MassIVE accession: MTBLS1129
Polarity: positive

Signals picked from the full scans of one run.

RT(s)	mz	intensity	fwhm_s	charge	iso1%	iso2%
218	689.908	1.7e4	2	2	68	-
218	861.428	1.0e4	2	3	131	-
218	458.956	9.0e3	2	-	-	-
218	750.462	1.7e4	2	1	39	-
218	772.441	1.1e4	3	1	35	-
218	118.064	9.9e3	72	-	-	-
218	198.185	4.0e4	206	-	-	-
219	709.444	3.3e4	2	2	76	-
219	478.976	2.5e4	2	3	73	-
219	480.627	2.2e4	2	3	66	-
219	711.922	1.6e4	2	2	68	-
219	474.950	7.5e3	3	-	-	-
219	764.474	1.8e4	2	1	39	13
219	473.299	1.4e4	2	3	73	-
219	786.454	1.0e4	2	-	-	-
219	921.904	1.4e4	2	-	-	-
219	922.105	1.2e4	2	-	-	-
219	768.257	1.2e4	3	3	110	-
219	921.702	1.0e4	3	1	24	-
219	922.301	9.5e3	3	-	-	-
219	634.402	7.0e3	2	-	-	-
220	731.452	3.2e4	2	2	63	-
220	493.653	3.2e4	2	3	76	-
220	495.300	2.8e4	2	3	69	-
220	733.932	1.6e4	2	2	62	-
220	496.959	8.5e3	2	-	-	-
220	488.312	1.1e4	2	3	49	-
220	489.623	7.9e3	3	3	76	-
221	885.086	1.4e4	2	-	-	-
221	112.978	1.3e4	124	-	-	-
221	504.303	7.2e3	2	3	78	-
221	508.327	3.7e4	2	3	68	-
221	509.978	3.0e4	2	3	68	-
221	753.471	2.7e4	2	2	70	-
221	884.679	2.7e4	3	1	7	-
221	737.403	2.5e4	2	3	70	-
221	884.878	2.3e4	3	-	-	-
221	737.239	2.0e4	3	2	88	-
221	884.478	1.9e4	2	1	23	-
221	502.650	1.4e4	2	3	70	-
